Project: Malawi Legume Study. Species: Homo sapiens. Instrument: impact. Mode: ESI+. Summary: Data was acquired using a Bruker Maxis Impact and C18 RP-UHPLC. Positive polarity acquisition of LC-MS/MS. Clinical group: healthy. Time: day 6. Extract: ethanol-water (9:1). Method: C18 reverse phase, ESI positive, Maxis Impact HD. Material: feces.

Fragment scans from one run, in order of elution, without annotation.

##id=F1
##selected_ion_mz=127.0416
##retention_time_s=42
mass/charge	RelativeIntensity
127.0386	999
84.9603	190
108.0443	80
120.9797	44
102.9718	41
97.0491	33
113.0220	29
94.0025	26
83.0138	24
99.0329	24
104.9748	24
105.0209	22
121.0018	22
109.0148	18
116.9712	18

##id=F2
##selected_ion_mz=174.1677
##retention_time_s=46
mass/charge	RelativeIntensity
156.1388	999
174.1685	196
85.0644	146
157.1389	97
150.0133	58
102.0929	42
151.0390	34
168.0150	28
167.9498	27
131.9734	25
160.0751	24
142.0737	22
158.1308	22
104.0601	22
114.0239	21
151.0120	21

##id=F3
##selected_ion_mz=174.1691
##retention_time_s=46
mass/charge	RelativeIntensity
156.1381	999
174.1675	300
150.0153	91
157.1410	70
122.0190	55
143.0218	41
102.0915	38
89.1066	34
138.9520	26
86.9618	26
151.0778	25
97.9906	22
99.0088	22
128.0689	22
155.0590	22
115.0379	21
150.9904	21
114.0875	20
141.0379	20

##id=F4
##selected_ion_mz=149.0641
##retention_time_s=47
mass/charge	RelativeIntensity
105.0326	999
130.0873	632
130.0489	550
102.0564	366
126.1177	321
135.0514	257
130.0062	238
97.9944	229
132.0426	220
84.9601	211
84.0481	202
135.0323	202
102.9672	174
122.0219	174
132.0069	165
140.9518	165
126.9727	156

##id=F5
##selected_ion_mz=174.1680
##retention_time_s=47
mass/charge	RelativeIntensity
156.1382	999
174.1655	250
157.1428	156
85.0649	72
114.0907	47
116.0328	41
150.0147	39
164.9817	36
171.0321	32
161.0383	31
86.0694	30
89.0943	29
135.0364	27
149.9141	27
136.9302	26
112.0628	25
129.0753	25
158.0681	25
112.1248	24
133.9270	23
102.0912	22

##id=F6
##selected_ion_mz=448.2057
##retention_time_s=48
mass/charge	RelativeIntensity
448.2031	999
201.9971	91
446.2737	89
294.1367	86
308.0682	86
307.1766	83
234.1266	81
203.9414	78
345.1214	78
144.9837	75
382.2821	72
248.9610	70
201.0656	67
445.2052	64
146.0520	59
305.1512	59
149.0560	56
157.9771	56
418.9973	56
213.0715	54
301.1873	54
150.8109	51
197.0744	51
314.9464	51
240.0793	48
243.1064	48
274.0726	48
308.0068	48
335.1149	48
336.9161	48
337.1642	48
385.1136	48
402.0960	48
158.0431	46
234.9908	43
376.1706	43

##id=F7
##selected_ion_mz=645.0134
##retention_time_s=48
mass/charge	RelativeIntensity
293.0226	999
312.7546	926
418.1629	926
566.0671	853
558.0253	804
256.9373	780
425.9193	780
439.4369	755
309.1270	731
391.9555	731
622.0407	731
495.3231	707
276.1031	682
341.8926	634
332.8059	609
460.0136	609
248.9125	585
403.9453	585
210.8959	561
227.0315	561
218.1065	536
301.0505	536
338.0573	536
522.8288	536
585.6525	536
596.9539	536
263.1713	512
418.9287	512
428.0595	512
628.9715	512
160.9211	487
304.0001	487
570.1197	487
480.1585	463
613.9756	463
133.0502	439

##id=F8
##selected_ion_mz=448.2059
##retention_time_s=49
mass/charge	RelativeIntensity
448.2057	999
337.1843	121
131.0010	110
147.9849	96
400.9471	96
208.9945	90
440.1397	87
82.0681	84
86.0966	84
168.1046	84
96.0419	79
166.1025	79
281.1329	79
392.9039	79
439.8600	79
340.2339	76
278.0955	73
323.0905	73
292.0520	70
301.1139	70
345.0408	70
316.0961	68
404.3706	68
169.0655	65
183.1140	65
325.1071	65
430.1564	65
182.1325	62
209.0355	62
291.9646	62
338.2116	62
366.1985	59
421.2111	59
429.0508	59
217.1143	56
315.1325	56

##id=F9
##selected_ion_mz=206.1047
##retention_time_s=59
mass/charge	RelativeIntensity
188.0702	999
146.0599	426
118.0666	252
144.0816	202
159.0954	178
170.0583	170
143.0722	77
189.0648	57
132.0819	48
105.0311	45
119.0691	44
189.0352	38
188.0382	34
131.0756	30
165.1137	30
185.0626	28
187.9920	28
206.1052	28
188.0156	26
100.0233	25
114.9716	25
188.2088	22
169.0583	21
163.9398	20

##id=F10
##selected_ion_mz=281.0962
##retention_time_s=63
mass/charge	RelativeIntensity
136.0608	999
281.0999	410
162.0392	235
184.0350	88
151.0609	86
145.0533	78
155.0154	78
275.1514	70
81.0320	59
181.1552	57
120.0672	55
251.1489	55
165.0907	53
137.1322	51
120.9821	49
130.0506	49
163.0446	49
257.1070	49
265.1879	49
145.1371	47
249.0022	47
135.1179	45
168.0637	45
169.0644	45
193.1659	45
217.9652	43
251.1343	43
120.0828	39
195.0048	39
156.0665	37
255.9609	37
266.0504	37

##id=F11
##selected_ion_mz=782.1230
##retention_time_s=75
mass/charge	RelativeIntensity
144.0828	999
161.1087	276
622.0298	166
603.0927	115
415.9702	100
754.0299	95
390.8551	92
413.9926	92
555.9959	92
469.0373	86
321.2301	83
449.9452	83
485.4583	83
661.6652	83
497.8045	80
500.0823	80
161.0732	77
200.9879	77
575.4752	77
618.4255	77
639.0117	75
685.1556	75
462.0975	72
582.2599	72
383.9453	69
616.9006	69
755.9544	69
541.8601	66
700.0652	66
143.0710	63
444.9645	63
446.5041	63
495.0494	63
526.1478	63
542.4932	60
568.0484	60

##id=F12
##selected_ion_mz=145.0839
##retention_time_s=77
mass/charge	RelativeIntensity
145.0814	999
143.0701	869
122.0198	619
117.0584	532
127.0384	521
142.9885	402
84.9609	380
124.1441	380
104.0096	271
105.0580	239

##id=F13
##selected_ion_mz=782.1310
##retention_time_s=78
mass/charge	RelativeIntensity
144.0799	999
161.1077	742
622.0313	185
604.5200	89
162.1100	87
542.4328	65
613.4478	63
287.9395	61
640.5443	61
161.0779	59
566.0367	59
208.8976	57
352.0302	57
479.3492	57
668.5250	54
767.0594	54
529.0007	52
531.8639	52
143.0763	50
163.1143	50
267.9521	50
549.3254	50
679.3584	50
393.9655	48
664.1481	48
117.0720	46
500.7619	46
693.5757	46
612.0352	44
595.1026	41
632.1030	41
530.3143	39
550.3773	39
582.3898	39
623.0229	39
713.8683	39

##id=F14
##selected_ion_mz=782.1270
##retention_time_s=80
mass/charge	RelativeIntensity
144.0810	999
161.1063	581
622.0395	165
145.0834	97
162.1099	90
161.0793	83
481.5792	68
490.5276	49
618.9820	49
695.9717	46
621.9596	45
570.5617	44
624.0063	44
665.3892	44
156.0663	42
477.8781	42
447.5081	40
623.0591	40
163.1145	38
229.0382	37
508.8665	37
306.8802	35
451.9872	35
620.9876	35
310.2927	34
558.0239	34
145.0594	33
145.9733	31
540.5469	31
641.2624	31
658.9435	31
686.2202	31
719.9574	31
159.0667	30
246.9818	30
377.0824	30

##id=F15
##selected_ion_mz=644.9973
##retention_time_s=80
mass/charge	RelativeIntensity
445.7440	999
349.0593	932
483.2041	899
483.7968	899
439.9906	866
514.5723	866
543.0892	866
183.0979	832
262.9691	832
477.4928	832
488.8914	832
552.6597	799
622.0072	799
355.2668	766
391.1745	766
162.9616	733
230.9843	733
601.7621	733
602.0315	733
469.8554	699
486.9088	699
585.4216	699
388.2558	666
140.0690	633
177.0507	633
411.8728	633
152.9869	599
321.1965	599
418.9358	599
429.0919	599
299.0844	566
333.9912	566
398.8514	566
431.9168	566
331.2174	533
356.8654	533

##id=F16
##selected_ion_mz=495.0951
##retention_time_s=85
mass/charge	RelativeIntensity
361.0583	999
362.0599	375
245.0308	369
227.0261	288
209.0139	220
201.0459	210
343.0509	197
183.0344	165
331.2163	155
331.3112	113
245.9968	110
262.8429	110
167.0770	107
219.0495	100
315.9549	100
447.1684	97
313.2089	87
208.0578	84
269.0786	84
178.0099	81
246.0466	81
476.0180	81
151.0042	78
169.0107	78
221.0247	78
227.1233	78
379.2261	78
469.0072	78
190.9990	74
202.0437	74
345.0690	74
363.0553	74
426.1845	74
244.9962	71
254.8393	68
207.0264	61

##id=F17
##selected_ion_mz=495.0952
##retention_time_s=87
mass/charge	RelativeIntensity
361.0602	999
245.0328	422
362.0605	243
209.0140	145
343.0479	131
263.0478	130
361.0229	126
283.0623	98
365.0535	80
165.0243	73
362.9158	71
260.0063	67
326.9921	65
335.0693	63
471.1259	59
360.9652	53
384.0675	53
406.9249	53
185.1172	51
201.9630	51
237.0128	51
224.9831	49
183.0345	47
225.9149	47
426.0341	47
247.0243	45
345.0144	45
213.0030	43
343.1370	41
343.9899	41
127.0381	39
175.9813	39
326.9091	39
344.0616	39
392.0076	39
480.9930	39

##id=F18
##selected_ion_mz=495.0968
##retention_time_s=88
mass/charge	RelativeIntensity
361.0598	999
245.0318	404
362.0626	209
209.0161	163
227.0243	145
183.0303	132
165.0204	111
244.9910	107
363.0587	98
371.0497	76
191.0019	65
298.1036	65
263.0434	63
166.0331	62
228.0252	60
215.9428	58
465.2448	58
257.9510	56
361.0122	56
228.9961	54
319.0036	54
333.0779	54
399.2061	54
167.0080	51
107.0484	49
231.0092	49
236.9770	49
184.0283	47
289.9889	47
362.2362	47
320.9598	45
402.9765	45
186.0315	44
195.0777	44
197.0093	44
264.0388	44

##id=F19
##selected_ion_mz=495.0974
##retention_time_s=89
mass/charge	RelativeIntensity
361.0601	999
245.0333	381
227.0220	240
263.0506	100
362.0513	99
201.0421	68
362.2479	60
365.0463	58
246.0371	53
247.9436	52
183.0392	49
345.0438	49
138.0542	41
170.0173	41
218.9836	41
342.8442	41
164.9211	38
179.0000	38
194.9975	37
219.0565	37
302.8633	37
308.9406	37
127.0421	35
362.9398	35
389.4793	35
146.0212	34
152.0104	34
363.3916	34
384.0751	34
461.1840	34
159.1123	32
178.9124	32
205.0971	32
227.1002	32
216.1116	31
231.0206	30

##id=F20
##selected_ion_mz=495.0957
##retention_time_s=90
mass/charge	RelativeIntensity
361.0600	999
245.0309	190
343.0484	110
362.0556	104
384.0748	72
341.0594	62
119.0482	60
210.0173	58
263.0508	58
363.0645	56
359.0774	53
378.0158	53
392.1950	51
107.0495	50
147.0194	49
227.1261	49
209.0154	46
257.0462	46
338.0406	44
191.0028	43
265.9569	42
303.3704	40
385.0735	38
301.0673	36
150.0023	35
287.0202	35
109.1020	33
203.1054	33
317.0559	33
323.0631	33
197.0053	32
374.9921	32
399.1258	32
475.0174	32
491.5545	32
268.0454	31

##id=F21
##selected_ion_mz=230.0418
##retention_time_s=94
mass/charge	RelativeIntensity
230.0423	999
135.9516	91
206.9378	85
178.0385	83
171.0678	78
185.0994	78
168.0357	70
210.1896	70
174.1156	67
129.0572	65
105.0356	62
145.0531	60
84.9593	57

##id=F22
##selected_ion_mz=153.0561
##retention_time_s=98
mass/charge	RelativeIntensity
153.0555	999
97.0311	107
135.9444	57
136.0150	55
105.0462	45

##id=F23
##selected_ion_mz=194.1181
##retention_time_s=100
mass/charge	RelativeIntensity
194.1194	999
140.0071	116
175.9285	102
115.0562	85
173.0589	77
135.0439	74
192.0105	74
116.0051	71
170.9784	71
182.9696	71
188.9705	65
190.0482	65
118.0655	62
170.0187	62
147.0243	60
161.0518	60
166.9447	60
116.9301	57
174.9754	54
165.0249	51
187.9567	51
165.9925	48

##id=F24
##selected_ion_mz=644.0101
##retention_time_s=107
mass/charge	RelativeIntensity
644.0090	999
138.0546	84
589.6033	80
339.2109	68
566.0490	68
316.9185	66
511.2220	66
620.9987	66
337.1048	61
567.0835	56
521.0356	54
452.9367	52
580.9064	52
316.8428	49
507.9566	49
557.0136	49
603.0429	49
333.1950	47
348.1041	47
422.9337	47
473.9730	47
160.0692	45
404.8783	45
420.8886	45
457.0063	45
263.9731	42
607.0496	42
626.2661	42
579.1539	40
250.8634	38
589.2061	38

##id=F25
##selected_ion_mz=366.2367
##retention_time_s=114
mass/charge	RelativeIntensity
236.1259	999
137.0612	546
114.0915	280
237.1261	163
261.9608	159
346.1499	149
194.9902	131
286.9881	131
340.1994	131
239.9898	126
109.0256	121
156.0646	121
264.8799	121
276.9913	121
357.1937	121
357.2303	121
107.0916	112
322.8871	112
339.0835	107
199.1430	103
255.9028	103
120.0849	98
215.1404	98
309.0607	98
343.1816	98
110.0615	93
115.0911	93
122.0354	93
138.0611	93
218.0896	93
301.9893	93
340.8841	93
342.2003	93
206.9414	89
297.1041	89
324.1527	89

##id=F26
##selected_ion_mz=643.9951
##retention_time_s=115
mass/charge	RelativeIntensity
491.5902	999
558.5696	894
382.0005	841
539.0187	841
501.3825	815
525.0300	736
541.9897	736
597.9988	736
422.8265	710
160.9761	631
448.0197	631
512.8935	605
365.9424	578
499.6956	578
536.6541	578
406.0884	552
640.9808	552
260.0952	526
356.1435	526
442.9020	500
189.0932	473
228.0947	473
234.9029	473
348.0004	473
363.0513	473
448.0889	473
578.9089	473
290.0260	447
410.9823	447
414.1305	447
426.0665	447
545.0715	447
385.0927	421
407.0635	421
446.9595	421
454.7815	421

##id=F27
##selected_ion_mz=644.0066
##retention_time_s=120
mass/charge	RelativeIntensity
321.3488	999
499.4161	777
277.1227	755
481.9537	755
197.0148	710
188.0596	688
602.0180	688
640.8984	688
214.0129	644
214.9304	644
559.2189	622
370.8683	599
406.4392	599
485.5238	599
545.0562	599
419.6806	577
435.9929	577
502.1260	577
575.7221	555
435.3500	533
440.8376	533
349.1034	511
361.4451	511
546.4439	511
228.8573	488
605.7411	488
534.7835	466
532.8992	444
427.8485	422
116.9954	400
338.1216	400
466.0256	400
569.1058	400
491.9998	377
538.0167	377
222.1021	355

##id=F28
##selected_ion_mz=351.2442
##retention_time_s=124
mass/charge	RelativeIntensity
206.1180	999
351.2457	280
349.1923	190
207.1146	118
176.1127	99
211.0350	97
173.1005	90
313.1933	88
266.9642	86
232.9296	83
182.0734	81
203.1918	72
317.8960	69
121.0647	67
129.1031	67
201.1359	67
243.0327	62
335.1192	60
342.1609	60
343.6742	60
173.1226	55
279.0220	53
349.2761	53
126.0910	51
128.1079	51
202.1905	49
221.9947	49
132.1049	46
172.0737	46
293.1170	46
97.0621	44
99.0470	44
281.0829	39
287.1160	39
295.9923	37

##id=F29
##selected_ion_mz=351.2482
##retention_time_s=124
mass/charge	RelativeIntensity
206.1197	999
173.1266	333
351.2471	304
153.1042	275
84.0982	217
328.0102	212
136.0736	174
192.0775	169
317.0359	169
132.1007	159
304.1739	154
86.0998	145
169.0583	145
322.1108	145
128.1120	140
291.9105	140
293.0719	135
230.9427	130
285.1807	130
345.0312	130
90.9791	125
182.0624	125
190.0310	125
318.0692	125
84.0467	121
207.1244	121
244.9334	116
97.0283	111
107.0503	111
176.9097	111
220.0940	111
289.0004	111
296.1222	111
98.9856	106
150.0587	106
349.2541	106

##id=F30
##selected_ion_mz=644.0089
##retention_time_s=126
mass/charge	RelativeIntensity
644.0143	999
363.0927	151
641.0094	144
499.5650	118
161.0468	111
407.0616	111
371.1377	105
486.5625	105
422.3201	98
424.3264	98
568.9781	98
310.0330	88
337.0422	82
252.9154	79
349.3718	79
622.0062	79
364.0311	75
484.2395	75
217.1459	72
460.1308	69
163.0740	65
355.1571	65
372.0195	65
446.9753	65
502.4435	65
593.4660	65
179.0801	62
369.3465	62
379.0764	62
541.1345	62
561.4986	62
602.1954	62
295.9307	59
403.8483	59
442.8530	59
600.8320	56

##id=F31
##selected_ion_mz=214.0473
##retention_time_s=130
mass/charge	RelativeIntensity
214.0447	999
84.9614	289
143.9988	180
191.0583	90
176.0336	72
197.1177	72
190.0166	64
167.0730	61
179.0342	61
183.0182	61
146.0606	58
125.9506	56
178.0354	56

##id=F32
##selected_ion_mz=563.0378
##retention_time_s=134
mass/charge	RelativeIntensity
293.0123	999
294.0150	154
311.0255	152
295.0112	67
271.0352	55
156.0101	48
363.0093	30
178.0591	27
274.0633	25
127.1257	24
310.0073	24
331.2259	24
294.0974	22
344.9999	22
130.0832	21
346.8824	21
374.0840	21
490.9161	21

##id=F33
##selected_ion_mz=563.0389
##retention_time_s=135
mass/charge	RelativeIntensity
293.0124	999
294.0199	217
295.0073	129
311.0205	110
271.0307	89
312.0278	61
561.1750	58
252.1679	50
498.2354	50
292.9625	49
455.4731	49
403.0539	44
425.1653	44
405.9872	43
299.0186	42
315.1748	42
326.9983	42
480.1375	42
205.0860	40
366.6606	40
188.0324	39
334.0933	39
483.8749	39
511.5942	39
556.8839	39
462.9286	37
201.1271	36
151.0767	34
312.0875	34
344.9142	34
463.5543	33
441.0206	32
370.0165	31
383.8251	31
561.2792	31
229.1346	29

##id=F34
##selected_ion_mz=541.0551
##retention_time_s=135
mass/charge	RelativeIntensity
271.0320	999
156.0110	718
273.0270	216
324.1366	118
345.0014	116
463.1702	104
481.9974	100
300.0613	86
274.9728	82
438.2893	70
455.4088	70
483.5357	70
123.0483	68
403.0656	66
374.8674	64
443.9991	64
499.0808	64
507.2245	64
519.0040	64
533.0842	64
238.9630	61
283.0630	61
313.0459	61
108.0462	59
231.9934	59
272.9946	59
301.0155	59
369.3568	59
375.0766	59
272.0330	54
443.0741	54
493.9106	54
522.2411	52
92.0519	50
158.0056	50
217.1142	50

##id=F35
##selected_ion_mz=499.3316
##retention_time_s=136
mass/charge	RelativeIntensity
499.3335	999
206.1177	795
277.1904	411
245.0461	137
340.0951	130
363.0123	130
207.1200	120
330.3260	117
481.2985	114
200.0090	107
123.0444	100
279.1344	100
188.1074	97
332.8948	97
486.5179	97
260.1622	94
238.0278	90
263.9498	90
337.0042	87
381.0358	87
385.2340	87
388.8957	87
441.9658	87
479.3215	87
497.2468	87
476.1499	84
496.1930	80
260.1184	77
327.1996	77
410.6991	77
128.9806	74
246.0694	74
294.1224	74
304.1357	74
332.1870	74
290.0085	70

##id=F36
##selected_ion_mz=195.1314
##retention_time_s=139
mass/charge	RelativeIntensity
195.1318	999
125.0835	721
126.0893	361
193.0936	351
166.0844	280
120.0817	266
110.0625	263
124.0758	225
187.1199	178
147.0952	166
176.0933	157
148.1025	140
121.0840	130
175.0842	128
180.0979	121
133.0983	95
178.0832	95
132.0724	90
97.0864	83
134.0848	78
155.0622	76
179.0935	76
190.1458	74
165.1126	71
134.1044	69
174.0941	66
161.0109	64
119.0744	62
123.0593	62
106.0678	59
145.0254	59
101.0739	57
135.0943	55
168.1056	52

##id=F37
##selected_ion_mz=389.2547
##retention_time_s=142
mass/charge	RelativeIntensity
389.2554	999
265.1801	468
248.1509	394
195.1140	370
387.2436	292
178.0885	185
266.1822	179
189.1221	149
164.0717	137
251.1050	122
372.2089	116
194.1022	113
157.0673	101
136.0633	95
204.9664	95
132.0766	92
138.0798	92
285.1082	92
387.6706	86
298.0769	83
307.0021	83
350.9410	83
371.2339	83
140.0419	81
370.0960	81
114.0550	78
176.0918	78
189.0071	78
252.0684	78
270.9088	78
140.0703	75
279.1451	75
326.1702	75
348.0369	75
145.0635	72
205.0927	72

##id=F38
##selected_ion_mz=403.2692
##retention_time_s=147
mass/charge	RelativeIntensity
403.2684	999
195.1117	363
279.1980	261
401.2428	118
180.0983	113
300.0942	99
237.0255	92
179.0977	87
221.1300	87
234.1934	85
280.1947	82
246.1180	80
342.0403	80
190.0942	78
105.0363	75
84.0803	71
156.0702	71
207.1106	71
287.1010	71
311.0521	71
311.9760	71
332.0392	71
159.0786	68
401.1802	68
136.0416	66
195.0539	64
290.1732	64
230.1609	61
356.2269	61
383.1960	61
240.1423	59
259.0833	59
298.9862	59
356.0991	59
234.0766	57
245.1742	57

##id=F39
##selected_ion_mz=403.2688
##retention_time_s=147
mass/charge	RelativeIntensity
403.2683	999
279.1941	226
401.2546	130
166.0883	81
195.1113	70
179.0874	66
180.1029	65
262.1655	56
357.0524	55
118.0916	45
201.1291	42
339.2280	42
347.9711	42
194.1093	41
197.1243	41
165.0764	40
250.1348	40
114.0541	39
347.0115	39
251.0970	38
200.1437	36
161.1048	35
203.0692	35
266.9638	35
295.0403	33
339.0734	33
355.1322	33
315.9602	32
359.0607	32
386.8193	32
84.0436	30
175.0042	30
177.0308	30
271.0892	30
333.0185	30
337.0718	30

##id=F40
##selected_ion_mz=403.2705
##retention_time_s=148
mass/charge	RelativeIntensity
403.2716	999
401.2583	259
196.1270	148
279.1958	138
195.1155	131
125.0639	63
213.0862	62
290.7831	60
123.0937	57
334.9038	56
195.0192	55
273.1573	55
321.9065	55
385.1936	55
180.1082	53
207.1211	52
255.0017	52
369.1068	50
215.1339	47
235.0816	47
130.0481	46
261.1610	46
355.1283	46
364.3997	46
401.4573	45
228.1212	43
287.9750	43
282.3394	42
315.1517	42
373.1523	42
119.9564	40
181.1126	40
196.0612	40
252.1426	40
295.1682	40
135.0993	39
